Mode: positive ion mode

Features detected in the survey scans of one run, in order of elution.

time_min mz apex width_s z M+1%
17.83 467.248 6.0e1 4 - -
17.83 138.977 5.1e1 2 - -
17.83 117.965 4.2e1 3 - -
17.83 165.986 7.7e1 2 - -
17.83 158.004 5.5e1 8 - -
17.83 137.971 5.2e1 3 - -
17.83 246.865 4.8e1 3 - -
17.83 240.883 3.5e1 4 - -
17.84 126.966 3.8e1 14 - -
17.84 359.791 1.9e1 7 - -
17.85 139.470 2.2e1 4 - -
17.86 169.978 5.8e1 6 - -
17.86 124.961 3.3e1 7 - -
17.86 108.968 2.3e1 7 - -
17.87 426.738 1.9e1 4 - -
17.88 396.711 5.6e1 3 - -
17.88 256.896 5.4e1 3 - -
17.88 391.759 2.0e1 4 - -
17.89 253.901 7.0e1 4 - -
17.89 353.818 6.5e1 3 - -
17.89 217.857 3.3e1 5 - -
17.89 212.879 2.7e1 4 - -
17.89 131.933 5.4e1 4 - -
17.89 270.881 4.1e1 6 - -
17.89 133.932 3.1e1 4 - -
17.89 153.001 1.7e1 4 - -
17.90 102.020 2.8e1 8 - -
17.90 131.970 1.8e1 5 - -
17.91 112.965 6.2e1 9 - -
17.91 270.877 4.8e1 3 - -
17.91 163.993 2.3e1 4 - -
17.91 508.676 1.7e1 5 - -
17.91 138.970 1.4e1 3 - -
17.92 160.967 1.5e1 8 - -
17.93 145.933 4.7e1 8 - -
17.93 262.854 3.0e1 4 - -
17.93 301.888 1.9e1 8 - -
17.93 176.970 1.6e1 9 - -
17.94 156.967 4.3e1 8 - -
17.94 304.875 3.3e1 5 - -
17.94 525.678 1.5e1 4 - -
17.94 163.988 2.5e1 5 - -
17.94 512.780 1.9e1 4 - -
17.94 406.769 1.6e1 5 - -
17.95 408.765 4.7e1 12 - -
17.95 110.524 3.1e1 14 - -
17.95 318.778 1.5e1 3 - -
17.96 275.881 5.4e1 10 - -
17.96 276.883 2.6e1 4 - -
17.96 172.959 1.7e1 10 - -
17.97 171.992 6.9e1 16 - -
17.97 147.970 6.7e1 13 - -
17.97 287.879 6.5e1 4 - -
17.98 109.026 1.7e1 10 - -
17.98 136.464 1.7e1 6 - -
17.99 236.936 2.8e1 4 - -
17.99 187.961 1.4e1 5 - -
18.00 158.006 3.0e1 6 - -
18.00 133.970 1.8e1 3 - -
18.00 185.920 1.7e1 5 - -
18.01 310.833 4.1e1 7 - -
18.01 276.891 2.3e1 5 - -
18.01 576.632 1.5e1 4 - -
18.02 185.961 3.9e1 10 - -
18.02 303.876 3.1e1 9 - -
18.02 230.887 1.4e1 5 - -
18.03 234.944 7.8e1 6 - -
18.03 293.832 3.1e1 5 - -
18.03 236.940 2.5e1 3 - -
18.03 153.011 1.6e1 4 - -
18.04 260.872 1.9e1 4 - -
18.04 127.460 1.8e1 9 - -
18.04 422.762 1.4e1 6 - -
18.04 404.778 1.4e1 5 - -
18.05 139.968 6.6e1 9 - -
18.05 159.968 6.5e1 12 - -
18.05 223.912 2.0e1 5 - -
18.05 112.963 5.3e1 16 - -
18.05 115.966 3.0e1 8 - -
18.05 125.472 1.6e1 3 - -
18.05 136.468 1.5e1 9 - -
18.07 114.970 6.9e1 25 - -
18.07 334.854 5.6e1 4 - -
18.07 363.771 3.8e1 3 - -
18.08 165.449 3.7e1 14 - -
18.08 144.935 1.5e1 11 - -
18.09 193.920 7.8e1 15 - -
18.09 115.972 4.6e1 25 - -
18.09 143.964 3.3e1 5 - -
18.09 210.923 2.3e1 4 - -
18.09 185.921 2.0e1 3 - -
18.10 111.975 8.1e1 16 - -
18.10 143.960 3.6e1 4 - -
18.11 287.878 7.8e1 17 - -
18.11 112.023 1.9e1 10 - -
18.12 275.880 3.0e1 6 - -
18.12 385.810 1.4e1 5 - -
18.12 244.862 1.4e1 4 - -
18.13 139.967 7.3e1 19 - -
18.13 149.955 1.9e1 8 - -
